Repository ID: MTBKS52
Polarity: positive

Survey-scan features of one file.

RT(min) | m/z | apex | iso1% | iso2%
17.17 | 736.557 | 2.2e1 | - | -
17.17 | 755.683 | 2.1e1 | - | -
17.17 | 519.466 | 2.1e1 | - | -
17.17 | 669.600 | 2.0e1 | - | -
17.17 | 742.713 | 1.6e1 | - | -
17.17 | 450.406 | 1.2e1 | - | -
17.17 | 442.307 | 1.2e1 | - | -
17.17 | 747.777 | 1.2e1 | - | -
17.17 | 551.526 | 4.4e1 | - | -
17.17 | 597.605 | 3.5e1 | - | -
17.17 | 587.534 | 3.3e1 | - | -
17.17 | 635.638 | 3.1e1 | - | -
17.17 | 640.588 | 3.0e1 | - | -
17.17 | 521.479 | 2.5e1 | - | -
17.17 | 399.300 | 1.9e1 | - | -
17.17 | 393.312 | 1.4e1 | - | -
17.18 | 553.548 | 4.3e1 | - | -
17.18 | 633.602 | 3.9e1 | - | -
17.18 | 534.502 | 3.7e1 | - | -
17.18 | 273.178 | 3.2e1 | 28 | -
17.18 | 684.201 | 3.1e1 | - | -
17.18 | 466.434 | 1.8e1 | - | -
17.18 | 762.758 | 1.8e1 | - | -
17.18 | 627.677 | 1.4e1 | - | -
17.18 | 557.596 | 9.3e0 | - | -
17.19 | 182.193 | 4.5e1 | - | -
17.19 | 559.494 | 3.0e1 | - | -
17.19 | 600.550 | 2.9e1 | - | -
17.19 | 481.446 | 1.7e1 | - | -
17.19 | 476.431 | 1.4e1 | - | -
17.20 | 581.576 | 4.3e1 | - | -
17.20 | 727.662 | 1.7e1 | - | -
17.20 | 500.504 | 1.1e1 | - | -
17.21 | 652.669 | 4.6e1 | - | -
17.21 | 535.491 | 3.7e1 | - | -
17.21 | 573.509 | 3.3e1 | - | -
17.21 | 443.336 | 2.3e1 | - | -
17.21 | 686.207 | 2.1e1 | - | -
17.21 | 467.423 | 1.4e1 | - | -
17.22 | 674.642 | 4.3e1 | - | -
17.22 | 591.568 | 4.2e1 | - | -
17.22 | 712.670 | 3.2e1 | - | -
17.22 | 698.658 | 2.8e1 | - | -
17.22 | 728.709 | 2.5e1 | - | -
17.22 | 570.602 | 2.4e1 | - | -
17.22 | 111.018 | 1.1e1 | - | -
17.23 | 609.607 | 3.9e1 | - | -
17.23 | 686.650 | 3.9e1 | - | -
17.23 | 547.496 | 2.7e1 | - | -
17.23 | 677.667 | 2.6e1 | - | -
17.23 | 718.722 | 2.6e1 | - | -
17.23 | 551.541 | 4.3e1 | - | -
17.23 | 549.509 | 4.1e1 | - | -
17.23 | 601.540 | 3.8e1 | - | -
17.23 | 682.643 | 3.4e1 | - | -
17.23 | 533.481 | 3.1e1 | - | -
17.23 | 453.412 | 1.2e1 | - | -
17.23 | 436.379 | 1.1e1 | - | -
17.24 | 692.698 | 3.3e1 | - | -
17.24 | 545.476 | 2.6e1 | - | -
17.24 | 136.025 | 2.0e1 | - | -
17.24 | 170.098 | 2.0e1 | - | -
17.24 | 229.141 | 1.4e1 | - | -
17.24 | 149.933 | 1.1e1 | - | -
17.24 | 107.971 | 9.1e0 | - | -
17.25 | 672.637 | 3.8e1 | - | -
17.25 | 720.726 | 2.5e1 | - | -
17.25 | 544.484 | 2.4e1 | - | -
17.25 | 359.233 | 1.4e1 | - | -
17.25 | 304.973 | 6.1e0 | - | -
17.26 | 540.546 | 4.6e1 | - | -
17.26 | 607.596 | 4.6e1 | - | -
17.26 | 577.545 | 4.5e1 | - | -
17.26 | 273.171 | 4.1e1 | - | -
17.26 | 509.494 | 3.0e1 | - | -
17.26 | 413.275 | 2.9e1 | - | -
17.26 | 543.463 | 2.2e1 | - | -
17.26 | 480.452 | 2.1e1 | - | -
17.26 | 627.550 | 2.1e1 | - | -
17.26 | 575.404 | 1.6e1 | - | -
17.27 | 676.658 | 4.8e1 | - | -
17.27 | 615.558 | 4.3e1 | - | -
17.27 | 548.515 | 3.9e1 | - | -
17.27 | 567.566 | 3.8e1 | - | -
17.27 | 339.351 | 3.2e1 | - | -
17.27 | 661.639 | 3.0e1 | - | -
17.27 | 597.610 | 2.7e1 | - | -
17.27 | 731.719 | 1.3e1 | - | -
17.28 | 560.515 | 3.6e1 | - | -
17.28 | 704.692 | 3.4e1 | - | -
17.28 | 575.530 | 3.3e1 | - | -
17.28 | 129.989 | 2.0e1 | - | -
17.28 | 464.410 | 1.7e1 | - | -
17.28 | 1077.883 | 1.0e1 | - | -
17.28 | 773.778 | 8.1e0 | - | -
17.28 | 605.575 | 4.3e1 | - | -
17.28 | 602.561 | 4.3e1 | - | -
17.28 | 570.477 | 2.9e1 | - | -
17.28 | 751.533 | 1.8e1 | - | -
17.29 | 688.655 | 4.2e1 | - | -
17.29 | 631.587 | 3.6e1 | - | -
17.29 | 656.611 | 3.3e1 | - | -
17.29 | 102.093 | 2.5e1 | - | -
17.29 | 482.396 | 2.4e1 | - | -
17.29 | 671.624 | 2.2e1 | - | -
17.29 | 236.974 | 1.2e1 | - | -
17.29 | 450.407 | 1.2e1 | - | -
17.30 | 524.510 | 4.5e1 | - | -
17.30 | 647.625 | 3.5e1 | - | -
17.30 | 526.530 | 3.1e1 | - | -
17.30 | 508.489 | 2.8e1 | - | -
17.30 | 339.343 | 2.7e1 | - | -
17.30 | 103.956 | 2.3e1 | - | -
17.30 | 452.411 | 2.1e1 | - | -
17.30 | 145.992 | 8.1e0 | - | -
17.31 | 619.594 | 4.8e1 | - | -
17.31 | 534.499 | 4.2e1 | - | -
17.31 | 547.488 | 3.6e1 | - | -
17.31 | 704.702 | 3.4e1 | - | -
17.31 | 136.022 | 2.3e1 | - | -
17.32 | 565.554 | 4.7e1 | - | -
17.32 | 617.578 | 3.8e1 | - | -
17.32 | 537.520 | 3.5e1 | - | -
17.32 | 494.469 | 2.2e1 | - | -
17.33 | 540.554 | 4.8e1 | - | -
17.33 | 577.547 | 4.4e1 | - | -
17.33 | 563.534 | 3.5e1 | - | -
17.33 | 573.505 | 2.8e1 | - | -
17.33 | 716.708 | 2.6e1 | - | -
17.33 | 597.616 | 2.4e1 | - | -
17.34 | 512.513 | 3.0e1 | - | -
17.34 | 687.636 | 2.7e1 | - | -
17.34 | 147.936 | 1.3e1 | - | -
17.34 | 355.290 | 1.1e1 | - | -
17.34 | 623.630 | 4.1e1 | - | -
17.34 | 539.534 | 2.8e1 | - | -
17.34 | 744.745 | 2.0e1 | - | -
17.34 | 555.450 | 1.7e1 | - | -
17.34 | 365.889 | 1.5e1 | - | -
17.34 | 229.145 | 1.3e1 | - | -
17.34 | 473.388 | 1.1e1 | - | -
17.34 | 710.756 | 8.7e0 | - | -
17.35 | 603.552 | 4.2e1 | - | -
17.35 | 531.455 | 3.0e1 | - | -
17.35 | 541.554 | 2.1e1 | - | -
17.35 | 492.455 | 1.8e1 | - | -
17.35 | 513.426 | 1.4e1 | - | -
17.35 | 711.680 | 1.2e1 | - | -
17.36 | 628.573 | 3.5e1 | - | -
17.36 | 629.572 | 2.7e1 | - | -
17.36 | 505.442 | 1.7e1 | - | -
17.36 | 149.932 | 1.0e1 | - | -
17.37 | 576.555 | 4.7e1 | - | -
17.37 | 691.679 | 2.7e1 | - | -
17.37 | 528.551 | 2.4e1 | - | -
17.37 | 443.341 | 2.3e1 | - | -
17.37 | 728.696 | 2.0e1 | - | -
17.37 | 124.090 | 1.2e1 | - | -
17.38 | 536.519 | 4.6e1 | - | -
17.38 | 720.726 | 2.4e1 | - | -
17.38 | 544.486 | 1.9e1 | - | -
17.38 | 754.692 | 1.2e1 | - | -
17.38 | 774.744 | 1.1e1 | - | -
17.39 | 676.672 | 4.5e1 | - | -
17.39 | 539.517 | 3.3e1 | - | -
17.39 | 508.479 | 3.2e1 | - | -
17.39 | 659.621 | 2.8e1 | - | -
17.39 | 569.483 | 2.1e1 | - | -
17.39 | 738.700 | 1.2e1 | - | -
17.39 | 107.971 | 1.2e1 | - | -
17.39 | 616.574 | 4.5e1 | - | -
17.39 | 672.643 | 4.3e1 | - | -
17.39 | 607.596 | 3.9e1 | - | -
17.39 | 642.601 | 3.7e1 | - | -
17.39 | 742.722 | 1.6e1 | - | -
17.39 | 355.283 | 1.5e1 | - | -
17.39 | 111.018 | 1.1e1 | - | -
17.39 | 147.932 | 9.1e0 | - | -
17.40 | 549.525 | 2.9e1 | - | -
17.41 | 577.539 | 4.4e1 | - | -
17.41 | 668.616 | 3.4e1 | - | -
17.41 | 217.108 | 3.1e1 | - | -
17.42 | 757.692 | 1.6e1 | - | -
17.43 | 603.564 | 4.8e1 | - | -
17.43 | 675.643 | 3.6e1 | - | -
17.43 | 718.697 | 3.1e1 | - | -
17.43 | 570.604 | 2.3e1 | - | -
17.43 | 714.674 | 2.2e1 | - | -
17.44 | 560.518 | 4.7e1 | - | -
17.44 | 540.550 | 3.9e1 | - | -
17.44 | 559.493 | 3.2e1 | - | -
17.44 | 511.499 | 2.5e1 | - | -
17.44 | 748.751 | 1.4e1 | - | -
17.45 | 621.618 | 3.9e1 | - | -
17.45 | 680.698 | 2.9e1 | - | -
17.45 | 756.713 | 1.9e1 | - | -
17.45 | 569.593 | 1.8e1 | - | -
17.45 | 554.459 | 1.6e1 | - | -
17.45 | 677.676 | 3.1e1 | - | -
17.45 | 542.557 | 2.3e1 | - | -
17.45 | 726.677 | 2.0e1 | - | -
17.45 | 730.702 | 1.9e1 | - | -
17.45 | 500.519 | 1.4e1 | - | -
17.45 | 105.958 | 1.2e1 | - | -
17.45 | 171.146 | 1.1e1 | - | -
17.45 | 407.335 | 6.1e0 | - | -
17.46 | 526.537 | 4.2e1 | - | -
17.46 | 413.266 | 2.8e1 | - | -
17.46 | 585.517 | 2.4e1 | - | -
17.46 | 762.675 | 9.1e0 | - | -
17.47 | 588.548 | 4.6e1 | - | -
17.47 | 600.549 | 4.2e1 | - | -
17.47 | 663.656 | 3.6e1 | - | -
17.47 | 521.475 | 3.1e1 | - | -
17.47 | 512.523 | 2.7e1 | - | -
17.47 | 518.445 | 2.7e1 | - | -
17.47 | 507.463 | 2.6e1 | - | -
17.47 | 559.504 | 2.5e1 | - | -
17.47 | 506.466 | 2.3e1 | - | -
17.47 | 124.086 | 1.5e1 | - | -
17.47 | 483.460 | 1.2e1 | - | -
17.47 | 461.380 | 1.2e1 | - | -
17.48 | 656.610 | 4.3e1 | - | -
17.48 | 637.639 | 4.2e1 | - | -
17.48 | 645.606 | 3.5e1 | - | -
17.48 | 573.513 | 3.3e1 | - | -
17.48 | 525.522 | 2.7e1 | - | -
17.48 | 687.646 | 2.4e1 | - | -
17.48 | 419.338 | 1.3e1 | - | -
17.49 | 633.596 | 4.4e1 | - | -
17.49 | 546.498 | 2.8e1 | - | -
17.49 | 158.969 | 2.5e1 | - | -
17.49 | 722.717 | 2.1e1 | - | -
17.49 | 217.103 | 1.9e1 | - | -
17.49 | 493.450 | 1.6e1 | - | -
17.50 | 587.521 | 3.5e1 | - | -
17.50 | 700.675 | 2.9e1 | - | -
17.50 | 129.990 | 2.6e1 | - | -
17.50 | 698.649 | 2.6e1 | - | -
17.50 | 519.456 | 2.4e1 | - | -
17.50 | 484.494 | 1.9e1 | - | -
17.50 | 744.720 | 1.7e1 | - | -
17.50 | 628.576 | 4.0e1 | - | -
17.50 | 627.560 | 3.1e1 | - | -
17.50 | 508.484 | 3.0e1 | - | -
17.50 | 706.716 | 2.8e1 | - | -
17.50 | 102.087 | 2.4e1 | - | -
17.50 | 691.710 | 1.8e1 | - | -
17.50 | 489.423 | 1.7e1 | - | -
17.50 | 392.296 | 6.2e0 | - | -
17.51 | 647.619 | 3.7e1 | - | -
17.51 | 406.331 | 1.4e1 | - | -
17.52 | 692.689 | 4.5e1 | - | -
17.52 | 563.525 | 4.3e1 | - | -
17.52 | 690.681 | 4.2e1 | - | -
17.52 | 546.508 | 4.2e1 | - | -
17.52 | 720.721 | 2.7e1 | - | -
17.52 | 643.576 | 2.3e1 | - | -
17.53 | 588.541 | 4.4e1 | - | -
17.53 | 635.633 | 3.7e1 | - | -
17.53 | 699.648 | 2.8e1 | - | -
17.53 | 555.574 | 2.2e1 | - | -
17.53 | 738.683 | 1.8e1 | - | -
17.53 | 798.736 | 1.4e1 | - | -
17.53 | 399.308 | 1.3e1 | - | -
17.54 | 674.664 | 4.8e1 | - | -
17.54 | 628.570 | 4.1e1 | - | -
17.54 | 677.658 | 3.9e1 | - | -
17.54 | 587.537 | 3.7e1 | - | -
17.54 | 533.484 | 2.5e1 | - | -
17.54 | 708.710 | 1.9e1 | - | -
17.54 | 436.364 | 1.1e1 | - | -
17.55 | 182.191 | 3.9e1 | - | -
17.55 | 649.636 | 3.6e1 | - | -
17.55 | 517.448 | 2.8e1 | - | -
17.55 | 102.092 | 1.8e1 | - | -
17.55 | 530.459 | 1.5e1 | - | -
17.55 | 726.707 | 1.4e1 | - | -
17.56 | 567.559 | 4.3e1 | - | -
17.56 | 136.025 | 2.9e1 | - | -
17.56 | 509.482 | 2.8e1 | - | -
17.56 | 716.691 | 2.5e1 | - | -
17.56 | 515.430 | 1.7e1 | - | -
17.56 | 615.558 | 3.9e1 | - | -
17.56 | 273.174 | 3.8e1 | - | -
17.56 | 561.517 | 2.5e1 | - | -
17.56 | 399.319 | 1.1e1 | - | -
17.57 | 629.575 | 2.9e1 | - | -
17.58 | 128.142 | 3.6e1 | - | -
17.58 | 661.629 | 3.4e1 | - | -
17.58 | 714.698 | 2.5e1 | - | -
17.58 | 681.620 | 1.8e1 | - | -
17.58 | 173.081 | 1.2e1 | - | -
17.59 | 588.553 | 3.4e1 | - | -
17.59 | 495.480 | 1.6e1 | - | -
17.59 | 751.552 | 9.1e0 | - | -
17.59 | 197.980 | 9.1e0 | - | -
17.60 | 631.597 | 2.8e1 | - | -
17.60 | 573.509 | 2.5e1 | - | -
17.60 | 482.450 | 1.8e1 | - | -
17.61 | 656.623 | 2.8e1 | - | -
17.61 | 686.647 | 3.7e1 | - | -
17.61 | 551.521 | 3.7e1 | - | -
17.61 | 413.273 | 3.4e1 | - | -
17.61 | 597.608 | 3.1e1 | - | -
17.61 | 666.826 | 1.8e1 | - | -
17.62 | 677.674 | 3.2e1 | - | -
17.62 | 566.892 | 2.8e1 | - | -
17.62 | 509.473 | 2.3e1 | - | -
17.62 | 738.709 | 1.8e1 | - | -
17.62 | 725.692 | 1.7e1 | - | -
17.62 | 870.774 | 1.6e1 | - | -
17.63 | 619.595 | 4.1e1 | - | -
17.63 | 601.534 | 4.1e1 | - | -
17.63 | 635.626 | 3.4e1 | - | -
17.63 | 663.652 | 3.3e1 | - | -
17.63 | 498.907 | 2.8e1 | - | -
17.63 | 530.842 | 2.3e1 | - | -
17.63 | 802.795 | 2.0e1 | - | -
17.63 | 838.808 | 1.6e1 | - | -
17.63 | 407.343 | 1.2e1 | - | -
17.64 | 560.517 | 3.8e1 | - | -
17.64 | 682.630 | 3.1e1 | - | -
17.64 | 481.436 | 1.8e1 | - | -
17.64 | 834.737 | 1.3e1 | - | -
17.65 | 617.575 | 3.9e1 | - | -
17.65 | 491.433 | 1.8e1 | - | -
17.65 | 537.913 | 1.5e1 | - | -
17.65 | 480.458 | 1.3e1 | - | -
17.65 | 250.189 | 1.2e1 | - | -
17.66 | 654.608 | 3.6e1 | - | -
17.66 | 520.486 | 3.2e1 | - | -
17.66 | 734.782 | 2.3e1 | - | -
17.66 | 495.461 | 2.3e1 | - | -
17.66 | 463.407 | 1.7e1 | - | -
17.66 | 527.409 | 1.1e1 | - | -
17.67 | 570.592 | 2.7e1 | - | -
17.67 | 598.516 | 2.5e1 | - | -
17.67 | 645.594 | 3.6e1 | - | -
17.67 | 571.491 | 2.9e1 | - | -
17.67 | 491.419 | 1.9e1 | - | -
17.67 | 500.519 | 1.3e1 | - | -
17.68 | 603.564 | 4.4e1 | - | -
17.68 | 588.535 | 4.3e1 | - | -
17.68 | 670.628 | 3.2e1 | - | -
17.68 | 518.463 | 2.5e1 | - | -
17.68 | 215.128 | 1.8e1 | - | -
17.68 | 711.635 | 1.4e1 | - | -
17.69 | 647.623 | 4.5e1 | - | -
17.69 | 586.517 | 3.6e1 | - | -
17.69 | 572.507 | 3.1e1 | - | -
17.70 | 563.535 | 4.5e1 | - | -
17.70 | 567.558 | 4.5e1 | - | -
17.70 | 535.502 | 4.3e1 | - | -
17.70 | 628.572 | 4.2e1 | - | -
17.70 | 585.503 | 3.7e1 | - | -
17.70 | 537.518 | 3.6e1 | - | -
17.70 | 273.173 | 3.4e1 | - | -
17.70 | 531.446 | 3.4e1 | - | -
17.70 | 703.675 | 2.7e1 | - | -
17.70 | 655.573 | 2.6e1 | - | -
17.70 | 129.989 | 2.3e1 | - | -
17.70 | 479.437 | 2.2e1 | - | -
17.70 | 754.705 | 2.0e1 | - | -
17.70 | 529.451 | 1.9e1 | - | -
17.71 | 546.494 | 3.2e1 | - | -
17.71 | 498.504 | 2.4e1 | - | -
17.71 | 480.441 | 2.3e1 | - | -
17.72 | 600.538 | 4.3e1 | - | -
17.72 | 559.489 | 3.9e1 | - | -
17.72 | 670.614 | 3.7e1 | - | -
17.72 | 519.454 | 2.8e1 | - | -
17.72 | 612.539 | 2.7e1 | - | -
17.72 | 407.335 | 1.6e1 | - | -
17.72 | 475.405 | 1.3e1 | - | -
17.72 | 173.079 | 9.4e0 | - | -
17.72 | 534.494 | 4.3e1 | - | -
17.72 | 702.684 | 3.7e1 | - | -
17.72 | 643.591 | 2.8e1 | - | -
17.72 | 217.113 | 2.3e1 | - | -
17.72 | 468.437 | 1.9e1 | - | -
17.72 | 170.098 | 1.9e1 | - | -
17.72 | 528.435 | 1.5e1 | - | -
17.73 | 551.530 | 4.6e1 | - | -
17.73 | 614.548 | 4.6e1 | - | -
17.73 | 549.517 | 4.6e1 | - | -
17.73 | 524.517 | 4.1e1 | - | -
17.73 | 575.528 | 3.8e1 | - | -
17.73 | 539.524 | 3.8e1 | - | -
17.73 | 545.486 | 3.3e1 | - | -
17.73 | 145.985 | 2.5e1 | - | -
17.73 | 304.976 | 1.6e1 | - | -
17.74 | 574.527 | 4.7e1 | - | -
17.74 | 547.494 | 4.2e1 | - | -
17.74 | 537.509 | 3.6e1 | - | -
17.74 | 722.731 | 2.6e1 | - | -
17.74 | 413.276 | 1.8e1 | - | -
17.74 | 1077.891 | 1.2e1 | - | -
17.74 | 478.436 | 1.2e1 | - | -
17.75 | 510.505 | 3.1e1 | - | -
